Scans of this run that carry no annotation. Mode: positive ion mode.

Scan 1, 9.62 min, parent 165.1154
79.0542 [0.032], 83.0607 [0.030], 84.0421 [0.104], 105.0330 [0.040], 107.0608 [0.120], 120.9683 [0.035], 123.0901 [0.062], 124.0862 [1.000], 125.0856 [0.163], 126.0879 [0.042], 147.0891 [0.040], 148.0898 [0.239], 149.0816 [0.046]

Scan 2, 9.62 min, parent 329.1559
90.9752 [0.361], 94.0416 [0.076], 123.0418 [0.144], 124.0840 [0.135], 149.0610 [0.161], 149.0881 [0.073], 158.0707 [0.085], 158.9653 [0.264], 181.0899 [0.091], 192.9006 [0.100], 197.0854 [0.070], 207.1237 [0.390], 218.0859 [0.088], 225.1080 [0.094], 244.0166 [0.070], 255.1197 [0.100], 256.1218 [0.100], 265.9181 [0.076], 283.1440 [0.088], 290.1765 [0.123], 327.1704 [0.120], 329.1562 [1.000]

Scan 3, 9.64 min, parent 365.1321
90.9765 [0.101], 115.0682 [0.014], 123.0415 [0.011], 126.0282 [0.011], 158.9711 [0.042], 163.0005 [0.012], 163.0779 [0.011], 186.9329 [0.010], 191.0165 [0.011], 195.9673 [0.010], 226.9569 [0.090], 227.9615 [0.012], 235.7848 [0.011], 245.1146 [0.013], 267.7470 [0.022], 281.1173 [0.012], 284.2639 [0.012], 320.1152 [0.011], 322.0844 [0.012], 324.2199 [0.011], 337.1985 [0.011], 365.1367 [1.000]

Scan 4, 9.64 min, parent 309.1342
101.0716 [0.056], 160.0909 [0.106], 162.8014 [0.069], 169.0276 [0.106], 170.9636 [0.131], 173.9833 [0.075], 175.0343 [0.088], 195.9698 [0.172], 195.9975 [0.075], 202.1311 [0.131], 213.9845 [0.178], 221.1083 [0.069], 226.9464 [0.069], 228.2722 [0.062], 231.0898 [0.066], 237.1026 [0.062], 240.9293 [0.100], 263.9594 [0.128], 268.2972 [0.056], 270.1355 [0.072], 307.1851 [0.075], 309.1323 [1.000]

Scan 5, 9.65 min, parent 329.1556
87.0426 [0.070], 87.9759 [0.052], 90.9767 [0.394], 104.0061 [0.050], 105.0034 [0.052], 124.0451 [0.046], 124.0866 [0.057], 135.0031 [0.061], 149.0615 [0.246], 149.0901 [0.052], 152.9539 [0.063], 158.9640 [0.246], 161.0220 [0.046], 162.9059 [0.054], 195.9666 [0.059], 207.1214 [0.100], 251.1620 [0.067], 255.1174 [0.080], 256.0256 [0.061], 327.2133 [0.050], 327.2485 [0.057], 329.1577 [1.000]

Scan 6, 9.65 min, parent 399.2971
90.9762 [1.000], 104.0088 [0.561], 107.9690 [0.586], 132.1699 [0.708], 168.0389 [0.830], 173.9877 [0.830], 184.8868 [0.976], 190.0180 [0.708], 211.0892 [0.951], 218.9149 [0.610], 261.0338 [0.512], 263.9628 [0.610], 264.9636 [0.586], 279.1367 [0.464], 283.2667 [0.561], 284.2983 [0.732], 329.1585 [0.659], 337.0989 [0.561], 343.1509 [0.586], 345.1378 [0.561], 352.7935 [0.464], 397.2082 [0.830]

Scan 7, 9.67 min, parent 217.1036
80.9473 [0.396], 82.9497 [0.052], 90.9767 [0.121], 123.0896 [0.043], 128.0516 [0.045], 149.0786 [0.030], 173.9903 [0.045], 201.0799 [0.039], 208.1901 [0.030], 217.1054 [1.000]

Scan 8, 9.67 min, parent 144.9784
85.0389 [0.020], 121.9659 [1.000], 123.9641 [0.068], 131.9607 [0.104], 144.9823 [0.284]

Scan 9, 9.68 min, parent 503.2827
101.0682 [0.103], 137.0582 [0.068], 159.9980 [0.064], 184.8894 [0.103], 191.0248 [0.061], 195.0970 [0.064], 195.9749 [0.086], 233.0274 [0.086], 247.9509 [0.073], 252.8788 [0.093], 255.0999 [0.068], 320.8657 [0.083], 359.1954 [0.066], 365.1330 [0.064], 366.1278 [0.078], 373.3079 [0.083], 400.2429 [0.088], 457.2784 [0.132], 459.2716 [0.071], 501.3286 [0.122], 501.3799 [0.178], 503.2828 [1.000]

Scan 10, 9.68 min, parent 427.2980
90.9766 [0.178], 158.9682 [0.152], 180.1063 [0.054], 181.0475 [0.064], 181.0816 [0.066], 189.0594 [0.077], 190.0243 [0.101], 191.0264 [0.077], 193.0772 [0.077], 220.0087 [0.051], 226.9529 [0.308], 237.0509 [0.054], 255.1637 [0.077], 260.1745 [0.069], 267.1252 [0.069], 309.2071 [0.094], 337.8942 [0.086], 371.2214 [0.060], 397.2052 [0.056], 425.2057 [0.113], 425.3210 [0.056], 427.3000 [1.000]

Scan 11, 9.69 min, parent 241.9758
87.9755 [0.512], 93.0434 [0.610], 105.0071 [0.415], 106.9513 [1.000], 107.9637 [0.707], 144.0548 [0.585], 156.9922 [0.780], 160.0838 [0.561], 162.1505 [0.561], 172.9605 [0.610], 173.0176 [0.683], 179.0647 [0.561], 183.1015 [0.561], 195.9661 [0.634], 195.9967 [0.488], 200.0913 [0.415], 207.9739 [0.439], 213.9808 [0.561], 214.7686 [0.390], 214.9842 [0.512], 219.0064 [0.585]

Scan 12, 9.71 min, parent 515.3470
90.9767 [0.092], 109.1020 [0.059], 170.0317 [0.107], 193.0004 [0.076], 195.9670 [0.099], 197.0816 [0.057], 209.0279 [0.071], 218.9185 [0.055], 219.1044 [0.061], 235.9613 [0.088], 237.1465 [0.057], 258.0899 [0.059], 263.9572 [0.137], 336.0016 [0.065], 337.0982 [0.059], 380.9489 [0.084], 390.0480 [0.055], 399.9418 [0.172], 445.2310 [0.059], 512.3716 [0.084], 512.5051 [0.067], 515.3533 [1.000]

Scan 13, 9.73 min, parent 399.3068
80.9456 [0.089], 101.0625 [0.048], 132.9881 [0.029], 158.9710 [0.036], 172.0078 [0.036], 182.8919 [0.036], 184.8899 [0.048], 187.0902 [0.040], 209.0644 [0.049], 226.9505 [0.073], 228.9597 [0.044], 235.0853 [0.030], 297.9005 [0.031], 313.1318 [0.026], 330.9582 [0.025], 331.1051 [0.040], 340.1661 [0.030], 343.0776 [0.025], 353.2186 [0.033], 361.1195 [0.028], 397.2941 [0.098], 399.3069 [1.000]

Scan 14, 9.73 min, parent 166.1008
84.0445 [0.053], 124.0872 [1.000], 125.0794 [0.078], 126.0729 [0.023], 137.1068 [0.021], 147.0953 [0.022], 148.0863 [0.069], 150.0931 [0.021], 151.0107 [0.020], 166.0975 [0.993]

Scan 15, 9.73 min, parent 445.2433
144.1096 [0.051], 146.9805 [0.078], 148.0851 [0.049], 195.9719 [0.074], 215.1211 [0.054], 226.9493 [0.141], 233.0261 [0.072], 242.2991 [0.063], 263.9601 [0.116], 304.1333 [0.061], 331.9493 [0.154], 358.0498 [0.061], 377.3284 [0.049], 389.1801 [0.137], 399.2461 [0.128], 400.2463 [0.083], 401.0558 [0.058], 432.8827 [0.058], 443.2329 [0.080], 443.2881 [0.127], 443.3341 [0.826], 445.2400 [1.000]

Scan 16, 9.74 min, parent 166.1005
123.0898 [0.025], 124.0870 [1.000], 125.0753 [0.104], 148.0858 [0.087], 151.1058 [0.020], 166.0969 [0.977]

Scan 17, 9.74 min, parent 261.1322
90.9768 [0.333], 91.9791 [0.073], 107.9699 [0.068], 126.0261 [0.218], 132.0744 [0.059], 133.0630 [0.054], 161.0952 [0.059], 174.1095 [0.054], 192.0232 [0.130], 203.0927 [0.042], 209.9851 [0.054], 218.1785 [0.078], 233.9007 [0.068], 243.1447 [0.051], 259.1122 [0.056], 259.2896 [0.056], 261.1301 [1.000]

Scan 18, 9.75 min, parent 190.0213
87.9512 [0.116], 87.9760 [0.660], 104.0084 [1.000], 105.0016 [0.280], 108.0790 [0.112], 121.9712 [0.084], 123.9704 [0.088], 131.0585 [0.100], 133.0769 [0.080], 145.0320 [0.120], 145.0638 [0.096], 146.0621 [0.084], 146.0823 [0.084], 147.0133 [0.108], 148.0865 [0.088], 149.0683 [0.092], 161.0840 [0.084], 172.0832 [0.084], 173.0880 [0.148], 173.1069 [0.092], 174.1035 [0.100], 188.1216 [0.092]

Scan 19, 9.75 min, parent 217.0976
80.9477 [1.000], 90.9765 [0.424], 148.0490 [0.136], 171.1001 [0.105], 173.9906 [0.121], 200.2092 [0.084], 215.1232 [0.168]

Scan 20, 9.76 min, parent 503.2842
147.0134 [0.068], 148.0068 [0.073], 183.0596 [0.122], 184.8926 [0.091], 195.9645 [0.073], 205.0801 [0.078], 231.0690 [0.091], 234.0227 [0.071], 252.8823 [0.132], 276.0291 [0.086], 296.0823 [0.076], 321.9219 [0.071], 327.1858 [0.096], 341.1923 [0.071], 365.1284 [0.124], 371.9448 [0.071], 457.2687 [0.076], 485.3595 [0.086], 501.2190 [0.124], 501.3336 [0.177], 501.3786 [0.116], 503.2836 [1.000]

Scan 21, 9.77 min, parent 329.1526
90.9775 [0.177], 105.0020 [0.034], 111.0475 [0.045], 149.0595 [0.053], 158.9677 [0.142], 159.1218 [0.079], 166.1150 [0.045], 170.0351 [0.043], 173.9879 [0.043], 191.0172 [0.099], 195.0788 [0.036], 195.1365 [0.045], 195.9679 [0.036], 200.9974 [0.045], 207.1243 [0.111], 222.0468 [0.036], 222.1388 [0.046], 267.0779 [0.036], 283.1501 [0.046], 327.1397 [0.068], 327.3901 [0.040], 329.1566 [1.000]

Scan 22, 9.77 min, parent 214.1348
80.9477 [0.615], 117.0431 [0.436], 123.0519 [0.641], 125.0747 [0.410], 131.0069 [0.743], 132.0501 [0.538], 148.0056 [0.436], 159.0910 [0.743], 160.1053 [0.743], 173.0963 [0.718], 173.9876 [0.718], 174.0995 [0.692], 175.1274 [0.513], 197.1204 [0.487], 206.8198 [1.000]

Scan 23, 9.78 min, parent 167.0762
83.0611 [0.021], 84.0521 [0.027], 108.0042 [0.025], 124.0867 [1.000], 125.0710 [0.080], 125.0930 [0.108], 126.0722 [0.048], 147.9236 [0.022], 148.0913 [0.066], 149.0843 [0.031], 150.0563 [0.029], 151.0144 [0.041]

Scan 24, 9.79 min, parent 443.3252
179.0697 [0.405], 191.0145 [0.594], 204.9943 [0.378], 213.9240 [0.446], 213.9791 [0.432], 237.0023 [0.473], 243.1157 [0.378], 263.9582 [0.729], 280.9580 [0.486], 283.1475 [0.392], 315.0986 [0.702], 316.1109 [0.432], 331.9400 [1.000], 373.1725 [0.392], 374.9832 [0.513], 389.1660 [0.716], 399.1282 [0.392], 399.2183 [0.446], 399.9308 [0.581], 441.2153 [0.945], 441.2806 [0.635], 441.3199 [0.838]

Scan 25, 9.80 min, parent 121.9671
80.0492 [0.084], 121.9666 [1.000]

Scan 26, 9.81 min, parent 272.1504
118.9675 [0.099], 119.0079 [0.074], 121.0784 [0.053], 135.0046 [0.130], 148.0844 [0.211], 149.0842 [0.071], 150.1063 [0.121], 160.0874 [0.077], 164.9497 [0.068], 174.1149 [0.074], 189.1105 [0.077], 202.9921 [0.099], 203.0759 [0.068], 213.1013 [0.077], 230.1405 [0.483], 237.1222 [0.087], 257.1336 [0.077], 270.2811 [0.365], 272.1515 [1.000]

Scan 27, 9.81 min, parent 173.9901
93.0436 [0.571], 131.0823 [0.408], 135.0525 [0.592], 146.0954 [0.714], 173.9901 [1.000]

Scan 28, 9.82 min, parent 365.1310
80.9488 [0.013], 87.9772 [0.013], 90.9754 [0.160], 103.0359 [0.013], 148.1241 [0.016], 158.9654 [0.041], 184.8918 [0.023], 187.1140 [0.015], 200.1061 [0.015], 216.9164 [0.013], 226.9506 [0.229], 233.0341 [0.014], 235.0791 [0.014], 264.1371 [0.017], 275.0601 [0.015], 296.0103 [0.013], 307.1411 [0.013], 320.8615 [0.017], 346.9526 [0.016], 362.9669 [0.015], 363.2138 [0.024], 365.1364 [1.000]

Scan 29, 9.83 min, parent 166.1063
82.0259 [0.023], 84.0455 [0.070], 110.0643 [0.024], 123.0892 [0.047], 124.0871 [1.000], 125.0842 [0.142], 126.0776 [0.021], 148.0896 [0.024], 149.0817 [0.053]

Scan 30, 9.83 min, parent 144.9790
121.9657 [1.000], 123.9660 [0.029], 131.9611 [0.109], 144.9815 [0.304]

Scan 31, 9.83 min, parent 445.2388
82.9444 [0.036], 107.9663 [0.035], 193.0855 [0.042], 195.9691 [0.079], 202.9756 [0.059], 213.9874 [0.039], 226.9277 [0.035], 255.1125 [0.043], 277.0738 [0.052], 295.1894 [0.039], 310.9279 [0.040], 331.9447 [0.050], 333.1019 [0.043], 389.1679 [0.040], 399.2381 [0.068], 399.9257 [0.052], 443.1477 [0.043], 443.2032 [0.043], 443.2895 [0.189], 443.3338 [0.543], 443.3870 [0.075], 445.2405 [1.000]

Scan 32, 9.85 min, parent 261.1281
90.9752 [0.151], 111.0788 [0.070], 113.9167 [0.070], 123.9449 [0.055], 126.0269 [0.251], 135.0011 [0.073], 141.0928 [0.060], 148.0065 [0.055], 148.0837 [0.044], 162.0298 [0.057], 162.0973 [0.057], 204.1426 [0.044], 244.1074 [0.057], 261.1287 [1.000]

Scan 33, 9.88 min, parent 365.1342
90.9766 [0.114], 123.0405 [0.017], 158.9649 [0.091], 160.9736 [0.011], 184.8791 [0.012], 189.0821 [0.013], 193.0845 [0.015], 208.1263 [0.011], 223.0724 [0.017], 226.9502 [0.122], 228.9528 [0.015], 243.0955 [0.017], 253.0384 [0.012], 279.1261 [0.012], 285.0232 [0.012], 293.1234 [0.011], 294.9284 [0.012], 298.1019 [0.017], 305.1634 [0.012], 330.0261 [0.015], 363.1747 [0.012], 365.1363 [1.000]

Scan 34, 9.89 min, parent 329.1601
90.9777 [1.000], 95.0528 [0.206], 119.0855 [0.271], 134.0301 [0.196], 148.0017 [0.318], 158.9468 [0.364], 158.9663 [0.841], 175.0805 [0.224], 181.0892 [0.224], 183.0023 [0.215], 188.1104 [0.308], 191.0227 [0.822], 192.9095 [0.224], 197.0783 [0.318], 207.1259 [0.234], 213.0077 [0.318], 213.9810 [0.421], 215.0691 [0.252], 263.8755 [0.196], 272.1530 [0.196], 283.1492 [0.318], 286.9890 [0.215]

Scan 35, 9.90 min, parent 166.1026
83.0603 [0.032], 84.0431 [0.041], 85.0384 [0.039], 124.0867 [1.000], 125.0715 [0.077], 125.0922 [0.055], 148.0865 [0.043], 149.0934 [0.031], 150.0691 [0.033], 152.0636 [0.022]

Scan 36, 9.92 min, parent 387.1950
90.9730 [0.033], 104.0093 [0.043], 105.0016 [0.040], 137.0581 [0.040], 151.0093 [0.055], 169.0319 [0.133], 184.8716 [0.036], 184.8945 [0.034], 213.9835 [0.031], 216.9183 [0.043], 233.0216 [0.031], 234.0163 [0.049], 283.1526 [0.050], 303.0710 [0.040], 341.1912 [0.068], 384.3019 [0.041], 385.0725 [0.039], 385.1418 [0.036], 385.1754 [0.054], 385.2538 [0.295], 385.2955 [0.177], 387.2004 [1.000]

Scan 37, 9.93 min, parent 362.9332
90.9763 [0.471], 125.0300 [0.057], 127.0436 [0.085], 148.0069 [0.038], 155.1053 [0.040], 158.9426 [0.096], 158.9643 [0.433], 216.0724 [0.066], 219.0239 [0.047], 226.9522 [1.000], 231.0248 [0.038], 259.0913 [0.045], 265.1165 [0.053], 305.1919 [0.038], 307.1077 [0.057], 320.0078 [0.042], 322.9740 [0.038], 347.1567 [0.045], 361.0186 [0.042], 361.1404 [0.323], 361.2328 [0.079], 361.2782 [0.049]

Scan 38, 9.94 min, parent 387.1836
82.9456 [0.236], 148.0812 [0.219], 158.9698 [0.179], 168.0358 [0.187], 169.0302 [1.000], 183.0635 [0.179], 184.8891 [0.228], 190.0124 [0.341], 191.0169 [0.488], 195.9692 [0.309], 196.1196 [0.236], 197.0765 [0.284], 216.9216 [0.553], 219.0480 [0.187], 253.1420 [0.236], 320.9562 [0.244], 329.0332 [0.293], 332.9772 [0.211], 339.8770 [0.187], 341.1901 [0.366], 385.1835 [0.927], 385.2487 [0.838]

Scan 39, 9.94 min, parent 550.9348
80.9459 [0.865], 87.0473 [0.919], 134.9641 [0.676], 176.1163 [0.865], 226.9488 [1.000], 240.0904 [0.703], 251.0977 [0.811], 255.9271 [0.730], 263.9532 [0.865], 297.8997 [0.838], 307.1595 [0.838], 324.9541 [0.838], 338.0819 [0.730], 361.0817 [0.892], 386.9734 [0.838], 456.0385 [0.838], 481.2605 [0.757], 490.7998 [0.703], 509.3789 [0.865], 530.3547 [0.973], 530.8304 [0.973], 549.2278 [0.703]

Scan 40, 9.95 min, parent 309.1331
87.9761 [0.082], 90.9744 [0.136], 131.8419 [0.136], 154.0649 [0.091], 163.0744 [0.073], 165.0558 [0.101], 174.9374 [0.069], 184.2096 [0.076], 186.0675 [0.095], 193.0831 [0.085], 195.9767 [0.196], 213.8999 [0.076], 213.9796 [0.161], 222.1603 [0.123], 253.1420 [0.069], 263.9525 [0.142], 267.0044 [0.076], 270.2745 [0.161], 293.1899 [0.098], 307.1358 [0.252], 307.1818 [0.139], 309.1302 [1.000]

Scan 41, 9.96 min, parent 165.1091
81.0364 [0.037], 82.0272 [0.024], 83.0574 [0.033], 84.0436 [0.067], 85.0381 [0.024], 96.0830 [0.027], 107.0624 [0.135], 111.0674 [0.029], 122.0819 [0.022], 123.0902 [0.084], 124.0866 [1.000], 125.0833 [0.058], 147.0947 [0.022], 148.0591 [0.027], 148.0880 [0.187], 149.0700 [0.050]

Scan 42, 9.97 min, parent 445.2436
123.0414 [0.056], 184.0716 [0.054], 195.9705 [0.089], 201.0197 [0.044], 202.9797 [0.049], 210.9762 [0.044], 220.9424 [0.059], 226.9580 [0.111], 263.9593 [0.074], 287.1082 [0.046], 289.1188 [0.048], 313.1574 [0.048], 331.9606 [0.136], 377.1085 [0.052], 389.1672 [0.057], 427.5026 [0.067], 442.3800 [0.064], 443.0984 [0.051], 443.1642 [0.113], 443.2213 [0.074], 443.3339 [0.818], 445.2399 [1.000]

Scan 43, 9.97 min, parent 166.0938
81.0443 [0.023], 83.0602 [0.020], 107.0589 [0.017], 109.0762 [0.015], 122.0682 [0.012], 123.0920 [0.031], 124.0876 [0.505], 125.0735 [0.033], 125.0839 [0.033], 148.0845 [0.066], 149.0870 [0.028], 150.0678 [0.014], 166.0975 [1.000]

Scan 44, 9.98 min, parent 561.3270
123.0365 [0.060], 135.0053 [0.066], 158.9507 [0.070], 175.1338 [0.077], 226.9145 [0.060], 226.9524 [0.093], 233.0237 [0.075], 236.1017 [0.068], 265.1054 [0.066], 299.1531 [0.072], 305.1388 [0.058], 337.1118 [0.060], 386.9651 [0.101], 393.2057 [0.060], 425.2090 [0.070], 457.3063 [0.062], 467.9346 [0.060], 501.3239 [0.060], 515.3145 [0.081], 559.3802 [1.000], 559.5184 [0.983], 561.3240 [0.737]

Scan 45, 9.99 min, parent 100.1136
83.0859 [0.669], 83.1079 [0.107], 100.1114 [1.000]

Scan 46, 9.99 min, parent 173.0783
115.0751 [0.064], 127.0824 [0.072], 130.0618 [0.190], 132.0534 [0.057], 146.0569 [0.081], 148.9273 [0.040], 150.0644 [0.049], 173.0798 [1.000]

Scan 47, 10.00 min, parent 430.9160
90.9770 [0.119], 104.0106 [0.077], 132.9870 [0.079], 158.9661 [0.412], 177.0917 [0.051], 190.0244 [0.051], 190.9708 [0.058], 216.9258 [0.090], 226.8995 [0.068], 226.9539 [1.000], 255.1132 [0.051], 281.1757 [0.075], 282.0697 [0.055], 317.8875 [0.066], 321.2560 [0.053], 359.1783 [0.051], 365.1385 [0.060], 365.1936 [0.051], 372.1559 [0.070], 428.3231 [0.060], 429.2241 [0.158], 429.2832 [0.296]

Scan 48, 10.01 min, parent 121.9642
81.0465 [0.035], 83.0589 [0.031], 121.9657 [1.000]

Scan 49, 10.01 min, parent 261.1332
90.9760 [0.352], 124.0670 [0.070], 126.0302 [0.090], 144.0739 [0.037], 148.0114 [0.048], 155.9535 [0.066], 158.9634 [0.101], 174.0629 [0.064], 198.1576 [0.081], 201.0955 [0.053], 201.1190 [0.035], 205.0346 [0.037], 216.1599 [0.044], 222.1583 [0.053], 227.0113 [0.035], 233.9107 [0.064], 238.8765 [0.037], 261.1307 [1.000]

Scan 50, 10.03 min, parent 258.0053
87.9766 [0.423], 90.9771 [1.000], 105.0031 [0.068], 120.9856 [0.075], 135.0798 [0.085], 145.0643 [0.082], 147.0088 [0.154], 155.9625 [0.058], 161.1043 [0.072], 172.9926 [0.078], 177.1413 [0.078], 189.0365 [0.102], 190.0213 [0.410], 190.0936 [0.068], 190.9057 [0.102], 191.0190 [0.314], 199.1235 [0.106], 212.2028 [0.058], 217.1197 [0.058], 218.9604 [0.061], 239.1508 [0.075], 256.2379 [0.072]

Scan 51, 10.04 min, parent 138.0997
97.0756 [0.063], 122.0799 [0.058], 123.0776 [0.052], 138.1027 [1.000]

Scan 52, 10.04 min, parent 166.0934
80.9521 [0.031], 83.0601 [0.023], 84.0453 [0.059], 84.0636 [0.020], 107.0605 [0.031], 124.0864 [0.859], 125.0836 [0.099], 149.0905 [0.030], 150.0897 [0.018], 166.0972 [1.000]

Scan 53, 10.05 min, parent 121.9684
121.0719 [0.049], 121.9475 [0.127], 121.9667 [1.000], 122.0725 [0.140], 122.0962 [0.756]

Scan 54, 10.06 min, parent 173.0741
85.0757 [0.056], 105.0106 [0.098], 130.0609 [0.149], 131.0650 [0.060], 141.0504 [0.096], 154.1258 [0.053], 156.1375 [0.040], 173.0775 [1.000]

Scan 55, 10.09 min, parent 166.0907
81.0445 [0.021], 83.0624 [0.024], 84.0444 [0.052], 122.0852 [0.040], 123.0953 [0.037], 124.0867 [1.000], 125.0722 [0.040], 125.1062 [0.037], 133.0789 [0.022], 148.0869 [0.043], 149.0804 [0.039]

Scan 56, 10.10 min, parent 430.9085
90.9766 [0.489], 104.0088 [0.048], 158.9595 [0.120], 159.0061 [0.044], 160.9658 [0.054], 169.0388 [0.046], 226.9515 [1.000], 227.0435 [0.048], 263.0918 [0.046], 275.1682 [0.046], 294.9804 [0.044], 361.1983 [0.046], 362.9254 [0.150], 363.2213 [0.094], 365.1415 [0.098], 369.2387 [0.044], 375.3171 [0.050], 427.3059 [0.052], 428.2175 [0.104], 428.3006 [0.234], 429.2312 [0.096], 429.2856 [0.387]

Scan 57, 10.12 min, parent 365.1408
90.9770 [0.073], 92.0188 [0.009], 108.9862 [0.009], 126.0341 [0.008], 158.9343 [0.007], 158.9642 [0.110], 162.9799 [0.006], 163.0031 [0.015], 185.8863 [0.008], 193.0890 [0.007], 226.9507 [0.152], 227.9531 [0.009], 230.9808 [0.007], 243.0968 [0.010], 243.9006 [0.007], 253.9117 [0.007], 274.0726 [0.006], 309.1605 [0.007], 363.1763 [0.018], 363.2065 [0.014], 363.2535 [0.010], 365.1361 [1.000]

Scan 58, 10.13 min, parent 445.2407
101.0726 [0.033], 125.0976 [0.034], 170.0352 [0.045], 175.9579 [0.034], 210.8954 [0.038], 217.0931 [0.030], 263.9597 [0.069], 273.0399 [0.045], 308.9925 [0.039], 331.9467 [0.111], 343.2055 [0.030], 370.3660 [0.033], 375.0184 [0.030], 383.2493 [0.033], 389.1667 [0.092], 396.7544 [0.035], 399.2406 [0.033], 399.9306 [0.033], 443.1586 [0.030], 443.2317 [0.128], 443.3348 [0.473], 445.2386 [1.000]

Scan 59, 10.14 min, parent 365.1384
82.9442 [0.009], 90.9762 [0.116], 129.0049 [0.008], 137.0558 [0.008], 158.9644 [0.100], 162.9948 [0.010], 163.0743 [0.009], 219.0953 [0.016], 226.9521 [0.156], 227.9592 [0.019], 231.0316 [0.010], 235.1350 [0.010], 243.0948 [0.022], 297.1298 [0.009], 298.9734 [0.009], 315.2113 [0.011], 319.1447 [0.009], 323.1259 [0.008], 363.1736 [0.019], 363.2079 [0.009], 363.2335 [0.013], 365.1357 [1.000]

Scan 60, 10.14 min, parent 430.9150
90.9763 [0.239], 158.9635 [0.327], 159.9752 [0.053], 170.0356 [0.040], 226.8596 [0.070], 226.9520 [1.000], 227.0076 [0.038], 227.9482 [0.042], 243.9332 [0.048], 294.9915 [0.047], 303.0215 [0.045], 333.1950 [0.045], 362.9274 [0.045], 365.1323 [0.091], 381.0147 [0.050], 386.2170 [0.045], 415.2553 [0.045], 428.2280 [0.058], 428.3074 [0.184], 429.2054 [0.056], 429.2813 [0.276], 429.3165 [0.286]

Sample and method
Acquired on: impact
Study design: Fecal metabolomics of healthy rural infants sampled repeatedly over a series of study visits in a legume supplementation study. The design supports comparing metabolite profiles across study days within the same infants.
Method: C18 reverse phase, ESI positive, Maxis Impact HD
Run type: blank
Study: Malawi Legume Study
